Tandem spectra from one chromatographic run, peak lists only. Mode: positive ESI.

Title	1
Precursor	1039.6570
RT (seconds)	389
Ion m/z,int
104.1064,13
313.2693,5
454.2969,4
520.2782,6
520.3326,100
521.3345,27
522.3287,8
542.3125,25
545.3342,4
1039.6576,17

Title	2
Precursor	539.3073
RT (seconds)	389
Ion m/z,int
86.0936,8
104.1062,74
146.9806,8
156.0986,11
175.1150,6
201.1194,31
339.2917,7
365.1008,7
483.2388,100
484.2374,14

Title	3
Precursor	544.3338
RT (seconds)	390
Ion m/z,int
104.1057,41
123.0421,6
146.9804,11
176.9867,4
184.0706,100
185.0725,4
258.1070,5
483.2431,23
484.2437,4
544.3325,7

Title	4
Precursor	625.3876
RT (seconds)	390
Ion m/z,int
151.0741,37
152.0810,4
175.0719,8
217.0817,9
475.9890,4
477.9849,5
540.0004,17
541.0041,4
622.0230,100
623.0270,33

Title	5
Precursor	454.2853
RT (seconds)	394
Ion m/z,int
95.0843,3
98.9834,4
109.1019,4
155.0085,8
173.0177,3
239.2319,4
282.2738,24
283.2784,5
313.2678,100
314.2713,21

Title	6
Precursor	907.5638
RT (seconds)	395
Ion m/z,int
216.0594,2
282.2739,2
313.2679,44
314.2733,10
393.2328,5
436.2762,21
437.2808,6
454.2861,100
455.2877,25
456.2946,3

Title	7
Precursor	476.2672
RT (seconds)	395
Ion m/z,int
120.9666,31
194.9997,37
210.9606,11
228.9724,14
246.9883,18
313.2676,94
314.2691,27
415.2107,20
433.1786,11
433.2244,100

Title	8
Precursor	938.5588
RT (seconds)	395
Ion m/z,int
184.0691,12
216.0573,7
313.2704,77
314.2698,17
393.2325,7
436.2749,28
437.2706,8
454.2864,100
455.2886,25
476.2681,4

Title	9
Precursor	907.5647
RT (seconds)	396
Ion m/z,int
216.0619,4
282.2750,3
313.2682,43
314.2720,7
393.2291,6
436.2741,24
437.2766,3
454.2849,100
455.2901,22
456.2930,4

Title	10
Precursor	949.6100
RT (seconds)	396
Ion m/z,int
184.0700,92
185.0737,6
313.2732,2
478.3271,2
496.3311,100
497.3357,21
498.2470,2
498.3326,4

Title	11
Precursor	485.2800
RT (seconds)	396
Ion m/z,int
95.0862,4
98.9842,22
109.1005,6
155.0070,25
173.0161,10
257.2451,4
313.2680,100
314.2707,18
315.2750,3

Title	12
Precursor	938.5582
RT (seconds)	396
Ion m/z,int
216.0588,5
282.2740,6
313.2687,66
314.2726,11
393.2317,6
436.2750,25
454.2242,5
454.2857,100
455.2905,21
456.2925,6

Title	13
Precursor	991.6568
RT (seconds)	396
Ion m/z,int
184.0701,100
454.2871,21
486.2878,7
496.3312,99
497.3374,26
507.2575,52
508.2570,14
508.3487,10
518.3210,7
991.6522,19

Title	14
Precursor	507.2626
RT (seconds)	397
Ion m/z,int
104.1066,31
124.9993,6
176.9892,28
181.0242,12
184.0707,100
195.0003,64
269.0318,8
313.2714,37
415.2152,8
489.2559,6

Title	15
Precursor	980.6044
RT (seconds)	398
Ion m/z,int
159.0903,9
184.0689,100
185.0752,8
313.2690,11
454.2827,14
496.3338,89
497.3393,38
498.3279,13
502.2795,9
529.2514,15

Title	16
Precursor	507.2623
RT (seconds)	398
Ion m/z,int
86.0977,18
95.0825,13
104.1058,26
124.9996,22
176.9888,36
184.0708,100
194.9997,75
269.0375,22
313.2715,42
507.2604,17

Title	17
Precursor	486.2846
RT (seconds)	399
Ion m/z,int
95.0841,10
96.0892,3
98.9835,20
109.0995,5
155.0068,20
173.0188,11
239.2300,6
257.2407,6
313.2679,100
314.2703,28

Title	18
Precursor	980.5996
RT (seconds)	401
Ion m/z,int
104.1053,7
184.0684,12
478.3195,5
496.3314,100
497.3315,29
498.3319,4

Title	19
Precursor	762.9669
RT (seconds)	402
Ion m/z,int
104.1051,100
184.0758,5
459.2350,15
478.3185,4
496.3307,14
510.3756,3
515.3164,4
515.8093,4
518.3057,45
519.3185,16

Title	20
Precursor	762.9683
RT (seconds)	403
Ion m/z,int
104.1059,100
105.1058,8
459.2432,11
478.3431,5
496.3354,53
497.3363,5
498.3235,5
518.3137,54
519.3189,7
762.9775,6

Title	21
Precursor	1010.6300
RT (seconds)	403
Ion m/z,int
104.1068,12
184.0680,4
459.2386,4
480.3038,5
496.3290,100
497.3372,25
498.3411,5
518.3150,77
519.3197,18
520.3149,5

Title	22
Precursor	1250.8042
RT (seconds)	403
Ion m/z,int
215.1167,6
480.2873,6
496.2365,9
496.3290,100
497.3331,26
498.3524,8
518.3168,16
522.3475,7
991.6691,14
992.6619,12

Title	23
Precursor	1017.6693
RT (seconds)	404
Ion m/z,int
104.1064,20
184.0699,83
438.2906,65
439.2937,25
496.3328,100
497.3362,31
518.3074,24
522.3496,92
523.3570,21
1017.6659,46

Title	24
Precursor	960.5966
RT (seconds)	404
Ion m/z,int
184.0702,17
339.2822,38
340.2849,7
462.2889,18
463.2946,5
480.3002,100
481.3032,29
482.3097,6
522.3476,17
523.3504,6

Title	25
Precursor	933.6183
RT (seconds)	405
Ion m/z,int
104.1064,12
184.0706,12
478.3239,3
496.3302,100
497.3331,26
498.3367,4

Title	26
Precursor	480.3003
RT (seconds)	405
Ion m/z,int
98.9840,6
109.1014,4
121.0995,4
135.1166,5
155.0079,6
265.2480,5
308.2891,23
309.2919,6
339.2830,100
340.2866,22

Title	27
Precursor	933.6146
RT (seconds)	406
Ion m/z,int
104.1070,5
184.0706,13
438.2886,3
478.3152,2
496.3316,100
497.3347,29
498.3362,5

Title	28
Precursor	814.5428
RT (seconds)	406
Ion m/z,int
104.1060,29
105.1083,4
184.0729,3
459.2407,40
460.2404,10
518.3124,100
519.2613,2
519.3166,27
520.3160,8

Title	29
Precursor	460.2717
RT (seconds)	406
Ion m/z,int
120.9661,19
172.9476,20
176.9879,100
190.9616,11
194.9999,25
210.9625,9
228.9747,18
399.2242,17
417.2336,69
418.2338,14

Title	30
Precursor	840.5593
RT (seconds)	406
Ion m/z,int
104.1044,7
146.9778,13
339.2842,6
438.2891,5
485.2557,39
486.2542,9
544.2529,4
544.3279,100
545.3315,34
546.3224,4

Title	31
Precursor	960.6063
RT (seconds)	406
Ion m/z,int
184.0697,100
339.2797,7
419.2572,4
438.2879,8
462.2978,6
480.3041,19
518.3137,8
522.3461,65
523.3525,21
524.3492,7

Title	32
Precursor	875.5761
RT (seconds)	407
Ion m/z,int
155.0091,4
266.2803,16
267.2840,3
284.2906,11
364.2559,4
420.2785,12
421.2819,3
438.2908,100
439.2934,24
440.2965,4

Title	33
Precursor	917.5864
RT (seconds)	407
Ion m/z,int
216.0511,8
339.2837,37
340.2924,12
438.2905,62
439.2988,19
460.2678,10
462.2920,28
480.2985,100
481.3062,34
482.2589,12

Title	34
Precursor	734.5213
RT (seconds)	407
Ion m/z,int
155.0093,10
184.0687,5
198.0490,5
266.2789,45
267.2812,7
284.2895,25
285.2926,6
420.2795,19
438.2915,100
439.2945,28

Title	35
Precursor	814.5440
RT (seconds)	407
Ion m/z,int
104.1067,30
438.3014,2
459.2435,35
460.2446,6
461.2426,3
518.2165,2
518.3123,100
519.3137,24
520.3221,7

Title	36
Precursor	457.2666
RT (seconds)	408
Ion m/z,int
97.1038,6
117.0736,7
118.0824,7
145.9978,6
176.9879,51
178.9901,6
313.2723,9
399.2275,19
417.2328,100
433.1912,8

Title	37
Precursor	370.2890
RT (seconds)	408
Ion m/z,int
81.0727,7
85.0280,100
86.0314,8
97.1023,8
109.0985,10
135.1178,4
144.1004,31
145.1027,8
163.1077,4
312.2199,6

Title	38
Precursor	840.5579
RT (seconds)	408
Ion m/z,int
86.0959,3
104.1050,27
485.2551,25
486.2531,9
487.2635,2
522.3417,2
544.2455,3
544.3286,100
545.3338,24
546.3300,4

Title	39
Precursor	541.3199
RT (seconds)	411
Ion m/z,int
86.0949,4
104.1053,66
146.9784,7
240.0942,3
339.2873,5
485.1680,3
485.2564,100
486.2538,5
504.3383,6

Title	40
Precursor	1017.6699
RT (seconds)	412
Ion m/z,int
104.1054,24
177.0461,9
184.0707,41
496.3297,81
497.3363,28
498.3404,9
522.3461,100
523.3474,32
544.3243,27
1017.6726,36

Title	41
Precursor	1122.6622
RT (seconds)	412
Ion m/z,int
104.1039,8
184.0677,7
504.3295,2
522.3470,100
523.3521,21
524.3542,8
544.3249,16

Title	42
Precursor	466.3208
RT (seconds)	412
Ion m/z,int
98.9843,24
155.0090,9
169.0230,5
292.2921,100
293.2968,22
294.2976,8
310.3034,29
311.3033,8
327.2821,40
390.2720,6

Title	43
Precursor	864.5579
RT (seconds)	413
Ion m/z,int
104.1050,36
105.1049,3
485.2566,24
486.2548,10
486.2976,4
519.3137,4
544.2523,6
544.3295,100
545.3356,22
546.3334,7

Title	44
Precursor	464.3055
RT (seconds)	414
Ion m/z,int
84.0807,3
95.0853,3
98.9838,6
155.0085,6
292.2942,100
293.2979,23
294.3006,3
310.3035,25
311.3071,7
390.2688,4

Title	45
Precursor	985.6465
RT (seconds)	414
Ion m/z,int
104.1075,16
184.0715,9
341.3007,5
464.3056,25
480.3374,19
481.3394,5
518.3109,5
522.3494,100
523.3502,30
524.3557,6

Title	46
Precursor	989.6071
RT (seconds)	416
Ion m/z,int
104.1057,10
184.0672,13
341.3028,31
446.2967,8
464.3086,100
465.3102,28
466.3120,8
522.2858,8
522.3487,50
523.3475,27

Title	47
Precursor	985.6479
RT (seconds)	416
Ion m/z,int
184.0694,17
292.2938,7
310.3035,9
341.3006,20
464.3070,100
465.2996,10
480.3313,12
522.3487,97
523.3476,29
524.3495,8

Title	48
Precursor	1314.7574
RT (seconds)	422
Ion m/z,int
496.3315,2
508.3625,3
510.3494,11
526.3090,100
527.3061,24
528.3100,7
548.3488,3
1051.6090,28
1052.6230,18
1053.6089,5

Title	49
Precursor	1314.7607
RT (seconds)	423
Ion m/z,int
506.3534,7
508.2964,8
510.3448,15
526.2505,17
526.3062,100
527.3048,22
1051.4874,6
1051.6111,20
1052.5944,12
1053.5950,7

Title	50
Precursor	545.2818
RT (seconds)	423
Ion m/z,int
104.1054,25
184.0703,100
207.9955,5
258.1046,3
341.2989,15
443.2443,4
461.2613,14
477.2230,3
530.3478,8
534.2429,3

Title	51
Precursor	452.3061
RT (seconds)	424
Ion m/z,int
92.0198,5
98.9842,5
109.1000,9
138.0190,5
149.1327,7
155.0092,5
162.0121,6
280.2964,100
281.2982,11
298.3065,31

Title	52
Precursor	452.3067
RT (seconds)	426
Ion m/z,int
84.0879,3
98.9839,4
155.0048,8
162.0179,3
280.2412,5
280.2963,100
281.2970,22
282.3058,3
298.3067,17
299.3048,3

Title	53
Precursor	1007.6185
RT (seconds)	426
Ion m/z,int
216.0620,3
341.3019,100
342.3014,19
343.3018,3
421.2620,4
482.3206,33
483.3221,6
509.3024,3
526.3135,6
548.2958,4

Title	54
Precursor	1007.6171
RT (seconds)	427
Ion m/z,int
216.0571,4
341.3000,100
342.3030,14
421.2681,4
482.3158,34
483.3231,8
508.2929,5
526.3032,4
548.2871,5
549.2897,3

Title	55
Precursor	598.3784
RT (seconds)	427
Ion m/z,int
86.0993,11
104.1069,8
137.0575,15
161.1273,5
177.0279,5
184.0710,100
185.0754,7
197.1627,5
221.1872,6
242.1815,5

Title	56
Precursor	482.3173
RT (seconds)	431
Ion m/z,int
95.0865,4
98.9841,5
109.0998,4
155.0094,5
173.0177,2
310.3061,26
311.3052,6
341.2994,100
342.3024,21
343.3051,3

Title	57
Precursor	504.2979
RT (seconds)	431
Ion m/z,int
120.9670,16
195.0007,23
341.2966,32
342.3035,17
381.2753,6
443.2454,19
444.2481,12
461.2013,6
461.2583,100
462.2650,27

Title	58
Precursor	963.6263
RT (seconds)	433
Ion m/z,int
341.2991,28
342.3021,5
421.2666,3
464.3067,16
465.3105,5
482.3168,100
483.3206,24
484.3234,4

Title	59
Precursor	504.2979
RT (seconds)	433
Ion m/z,int
120.9664,17
145.9921,8
195.0011,46
308.9423,10
341.3007,70
342.3012,20
381.2946,19
443.2408,13
461.2572,100
462.2611,24

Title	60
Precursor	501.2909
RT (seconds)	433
Ion m/z,int
120.9658,5
195.0017,4
341.2956,14
363.2830,4
381.2849,3
443.2455,14
461.2555,100
462.2600,4
477.2216,6
495.2562,4

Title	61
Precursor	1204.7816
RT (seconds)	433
Ion m/z,int
341.3022,3
482.3171,100
483.3203,22
484.3176,8
963.6277,25
964.6332,15
964.7137,2
965.6326,7

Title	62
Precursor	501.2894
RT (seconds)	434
Ion m/z,int
145.9953,5
164.0059,4
195.0058,3
341.2963,15
381.2859,3
443.2455,8
461.2064,7
461.2546,100
462.2621,5
495.2406,3

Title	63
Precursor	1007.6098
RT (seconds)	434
Ion m/z,int
184.0699,87
341.3005,23
464.3082,16
482.3164,74
483.3205,16
524.3633,100
525.3675,30
526.2811,18
526.3741,10
527.2908,6

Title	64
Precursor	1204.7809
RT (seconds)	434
Ion m/z,int
466.3184,8
482.3174,100
483.2613,5
483.3178,37
484.3202,9
546.3376,8
963.6255,28
964.6211,17
964.6559,17
965.6446,6

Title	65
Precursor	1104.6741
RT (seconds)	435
Ion m/z,int
256.0522,5
341.2985,33
342.3079,10
421.2557,5
464.3189,8
482.2612,6
482.3196,100
483.3216,23
504.2832,8
525.3720,7

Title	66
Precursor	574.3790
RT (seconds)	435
Ion m/z,int
46.9852,2
86.0933,3
104.1047,28
124.9961,5
184.0709,100
185.0713,10
213.9572,4
258.1031,3
278.1508,3
557.3893,3

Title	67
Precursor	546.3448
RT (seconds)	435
Ion m/z,int
146.9796,100
147.9797,5
184.0725,20
267.2656,5
285.2719,5
341.3005,64
342.3017,11
487.2767,16
488.2766,6
546.3438,14

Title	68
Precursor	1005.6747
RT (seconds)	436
Ion m/z,int
184.0706,90
341.2982,6
464.3015,5
482.3140,20
483.3269,6
524.3624,100
525.2976,3
525.3660,26
526.2767,9
526.3675,6

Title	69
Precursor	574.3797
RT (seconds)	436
Ion m/z,int
104.1064,18
109.0999,4
125.0031,5
133.1052,4
147.1109,3
184.0699,100
185.0735,12
208.9572,3
258.1089,3
264.9730,3

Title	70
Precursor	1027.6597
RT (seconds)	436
Ion m/z,int
184.0695,40
341.3066,9
504.3008,20
506.3481,7
524.3665,12
525.3521,8
545.2579,7
546.3459,100
547.2951,8
547.3561,28

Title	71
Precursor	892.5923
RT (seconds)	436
Ion m/z,int
111.0795,5
281.1794,6
343.2883,6
482.3126,6
487.1506,5
487.2744,23
546.1432,6
546.3456,100
547.3419,36
548.3311,9

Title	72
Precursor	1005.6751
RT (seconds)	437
Ion m/z,int
184.0712,100
185.0778,6
341.2958,9
482.3234,7
524.3629,86
525.3689,22
526.3110,5
526.3652,7
546.3510,6
966.4680,5

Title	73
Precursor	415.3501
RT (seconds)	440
Ion m/z,int
95.0880,4
123.0788,7
151.0724,100
152.0756,5
177.0865,12
187.1116,4
191.1019,31
205.1228,8
218.1140,4
355.1960,3

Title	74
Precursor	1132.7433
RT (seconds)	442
Ion m/z,int
104.1048,9
184.0654,4
524.2521,3
524.3607,100
525.3668,32
526.3179,2
526.3655,15
546.3416,6

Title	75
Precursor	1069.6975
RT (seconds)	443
Ion m/z,int
104.1065,25
487.2695,6
488.2796,2
524.3598,5
525.3696,2
546.3432,100
547.3486,28
548.3533,7
550.3760,2
1069.6957,29

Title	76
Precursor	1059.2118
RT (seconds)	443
Ion m/z,int
104.1048,3
524.3610,100
525.3623,31
526.3734,8
538.3705,4
546.3397,28
547.3442,13
1047.7175,59
1048.7356,33
1049.7379,15

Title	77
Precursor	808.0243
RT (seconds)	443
Ion m/z,int
104.1054,26
184.0732,8
395.2474,3
487.2735,12
524.3603,5
524.4025,3
525.3245,3
546.3439,100
547.3453,28
548.3549,9

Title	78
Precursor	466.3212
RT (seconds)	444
Ion m/z,int
98.9843,6
142.0291,3
155.0088,4
184.0681,3
294.3108,100
295.3134,19
296.3131,3
312.3198,24
313.3248,7
392.2857,5

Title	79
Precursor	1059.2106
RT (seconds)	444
Ion m/z,int
104.1032,10
466.3153,7
524.3619,100
525.3669,22
546.3432,39
547.3401,11
548.3336,7
1047.7275,49
1048.7177,20
1049.7101,12

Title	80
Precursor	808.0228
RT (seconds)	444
Ion m/z,int
104.1050,26
184.0694,7
487.2624,6
524.3781,5
538.3686,4
544.9176,4
546.2709,3
546.3448,100
547.3441,30
548.3336,4

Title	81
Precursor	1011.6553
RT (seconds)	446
Ion m/z,int
104.1052,13
487.2774,8
488.2771,5
524.3636,25
525.3704,5
526.3702,5
546.2345,5
546.3445,100
547.3478,39
548.3596,9

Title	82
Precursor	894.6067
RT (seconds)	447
Ion m/z,int
104.1052,21
411.2073,4
487.2729,28
488.2595,7
524.3496,3
546.3455,100
547.3471,30
548.3549,5

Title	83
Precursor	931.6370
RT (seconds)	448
Ion m/z,int
104.1061,9
294.3072,19
312.3258,6
448.3074,7
466.3212,100
467.3236,26
496.3012,5
524.3599,6
546.3531,14
547.3399,7

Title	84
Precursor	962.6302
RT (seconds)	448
Ion m/z,int
104.1046,10
184.0682,22
341.3007,5
496.3276,6
506.3477,4
524.3625,100
525.3681,27
526.3181,5
526.3721,6
546.3286,5

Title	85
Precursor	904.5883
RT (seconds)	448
Ion m/z,int
104.1067,10
155.0104,10
294.3073,9
448.3175,7
466.2768,14
466.3208,100
467.3277,22
468.3191,10
546.2949,7
546.3406,8

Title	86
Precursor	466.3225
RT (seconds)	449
Ion m/z,int
84.0808,5
98.0963,2
98.9827,4
155.0069,10
294.3109,100
295.3131,21
312.3221,24
313.3247,6
392.2858,4

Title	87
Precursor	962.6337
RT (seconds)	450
Ion m/z,int
104.1077,13
165.0869,9
184.0356,5
184.0671,22
524.3666,100
525.3672,40
526.3988,5
572.3561,7
574.3718,6
643.8659,5

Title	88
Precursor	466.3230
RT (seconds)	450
Ion m/z,int
98.9823,9
120.0785,5
135.0227,6
155.0065,11
294.3123,100
295.2863,7
295.3145,20
312.3208,28
313.3256,6
448.2985,6

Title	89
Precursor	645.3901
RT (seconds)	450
Ion m/z,int
165.0890,10
166.0927,10
181.0116,3
199.0159,12
469.3604,100
470.3633,24
471.3365,6
495.2202,3
627.3870,4
645.3922,16

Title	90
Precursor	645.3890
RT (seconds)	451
Ion m/z,int
165.0899,9
166.0895,6
199.0139,16
230.0487,4
240.0748,4
351.3228,3
469.3600,100
470.3643,31
471.3562,7
645.3839,14

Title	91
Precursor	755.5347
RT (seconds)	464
Ion m/z,int
184.0695,8
377.2608,19
378.2639,5
401.2601,100
402.2631,25
403.2643,4

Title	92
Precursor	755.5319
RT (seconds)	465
Ion m/z,int
184.0705,20
185.1329,3
269.2225,3
287.2295,4
377.2632,8
378.2644,2
401.2602,100
402.2655,24
403.2633,2

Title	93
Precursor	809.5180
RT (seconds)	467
Ion m/z,int
184.0708,61
185.0834,6
186.0715,9
191.0108,6
401.2549,12
402.2687,6
428.2787,7
431.2443,100
432.2475,27
433.2610,36

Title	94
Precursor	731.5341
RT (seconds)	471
Ion m/z,int
184.0706,12
377.2604,100
378.2657,26
379.2678,2

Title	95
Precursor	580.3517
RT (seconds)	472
Ion m/z,int
83.0857,7
98.9837,19
106.0511,10
109.1023,7
155.0090,21
173.0209,17
186.0114,11
395.3460,100
396.3544,9
408.3440,9

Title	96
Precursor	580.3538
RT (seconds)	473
Ion m/z,int
95.0839,9
98.9824,9
149.1311,9
155.0094,30
173.0176,18
321.3098,13
395.3476,100
396.3500,20
397.3367,12
408.3454,18

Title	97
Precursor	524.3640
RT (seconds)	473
Ion m/z,int
86.0972,4
104.1071,18
109.0992,4
124.9983,7
155.0091,5
184.0710,100
185.0761,7
341.2997,18
354.2991,4
524.3714,12

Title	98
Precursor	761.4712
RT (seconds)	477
Ion m/z,int
124.9988,3
184.0691,29
377.2510,4
383.2572,7
384.2701,4
403.2728,10
481.2612,4
664.4146,3
743.4700,3
761.4751,100

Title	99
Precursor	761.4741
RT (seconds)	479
Ion m/z,int
133.0885,4
184.0711,33
377.2681,8
379.1619,5
379.2751,6
383.2470,6
664.4255,8
665.4426,4
717.4639,6
761.4672,100

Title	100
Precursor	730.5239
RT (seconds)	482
Ion m/z,int
162.0178,6
179.0453,9
184.0361,7
184.0711,100
233.0554,14
308.0872,22
346.2676,6
375.2428,9
403.2763,13
543.4839,7

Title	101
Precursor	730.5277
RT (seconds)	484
Ion m/z,int
173.0180,8
179.0444,4
184.0399,4
184.0699,100
185.0733,6
233.0584,5
308.0860,11
310.0789,4
403.2815,17
403.3247,5

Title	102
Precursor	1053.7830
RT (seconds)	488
Ion m/z,int
86.0952,10
273.9326,5
388.2544,6
542.4717,9
666.4691,25
667.4650,7
725.4600,11
725.5466,100
726.5487,42
727.5706,11

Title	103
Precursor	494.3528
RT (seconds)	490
Ion m/z,int
84.0845,6
98.9849,11
136.0127,6
141.9984,5
155.0113,7
184.0689,47
322.3416,100
323.3451,26
340.3513,32
341.3573,9

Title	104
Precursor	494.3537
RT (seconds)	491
Ion m/z,int
98.9834,5
155.0069,9
184.0710,21
185.0759,6
322.3412,100
323.3458,29
340.3522,22
341.3556,8
420.3126,6
494.3483,4

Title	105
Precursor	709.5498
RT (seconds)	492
Ion m/z,int
184.0696,8
185.0711,6
186.0736,4
351.2376,3
353.2603,95
354.2632,27
355.2670,6
377.2644,4
379.2763,100
380.2793,18

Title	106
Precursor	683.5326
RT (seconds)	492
Ion m/z,int
137.1357,3
184.0707,3
325.2583,4
327.2411,3
353.2617,71
354.2672,12
379.2228,5
379.2769,100
380.2859,16
381.2838,6

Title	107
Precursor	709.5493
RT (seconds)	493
Ion m/z,int
184.0707,27
185.0719,5
186.0739,13
349.2050,6
351.2274,15
353.2047,6
353.2584,100
354.2639,23
379.2769,93
380.2816,25

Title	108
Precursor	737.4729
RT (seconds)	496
Ion m/z,int
184.0694,8
379.2749,36
380.2798,9
381.2820,4
385.2572,3
403.2708,4
493.3633,3
594.4064,3
640.4301,5
737.4703,100

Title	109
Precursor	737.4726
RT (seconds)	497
Ion m/z,int
184.0670,7
379.2761,100
380.2791,24
455.2415,2
737.4729,31

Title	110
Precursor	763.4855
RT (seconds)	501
Ion m/z,int
184.0697,50
339.2779,8
379.2704,29
403.2689,8
405.2896,42
406.2975,16
623.4905,18
666.4415,9
667.4468,8
763.4907,100

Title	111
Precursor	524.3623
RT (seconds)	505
Ion m/z,int
104.1069,26
105.0564,4
125.0006,5
155.0082,6
184.0718,100
242.0355,4
258.0679,4
258.1027,4
341.2985,11
383.2842,4

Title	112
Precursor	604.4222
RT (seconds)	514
Ion m/z,int
104.1056,16
119.0813,6
124.9994,13
132.0828,6
184.0714,100
185.0791,7
187.1349,6
230.9196,7
266.1863,6
512.4108,6

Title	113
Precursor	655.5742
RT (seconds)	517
Ion m/z,int
105.0751,4
160.1183,3
337.2086,4
337.2641,12
338.2733,9
339.2806,100
340.2841,28
359.1445,3
408.2574,3
635.4515,4

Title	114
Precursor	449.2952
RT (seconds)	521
Ion m/z,int
85.0158,5
98.9839,22
118.0802,7
123.1117,5
145.0968,5
151.0720,11
155.0081,100
163.1015,7
183.0391,46
191.1038,9

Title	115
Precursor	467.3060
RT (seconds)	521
Ion m/z,int
81.0697,6
98.9849,87
127.0119,37
155.0084,100
183.0388,95
184.0449,8
201.0509,9
295.3107,8
341.3016,61
342.2940,7

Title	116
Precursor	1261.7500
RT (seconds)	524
Ion m/z,int
168.0663,2
186.0765,4
204.0861,19
366.0593,5
366.1344,100
367.1384,22
368.1417,5
461.1537,3
528.1772,3
572.5133,4

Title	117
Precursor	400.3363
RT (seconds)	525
Ion m/z,int
81.0707,3
85.0287,100
86.0185,3
95.0848,4
109.1032,3
123.1003,4
129.0770,5
132.0932,4
144.0979,31
400.3380,22

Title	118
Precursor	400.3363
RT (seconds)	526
Ion m/z,int
85.0044,7
85.0281,100
95.0842,5
129.0753,6
144.1001,29
146.1052,4
239.2260,6
257.2443,6
341.2693,8
400.3365,22

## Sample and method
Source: Mus musculus
MS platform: maXis
Sample: method: C18 reverse phase, ESI positive, maXis Impact HD; material: caecum; health: healthy; treatment: gavage of Tyrosocholic acid; extract: methanol-water (7:3); background: antibiotic treated (ampicillin, vancomycin, neomycin, metronidazole)
Title: Antibiotic Mice All Tissue
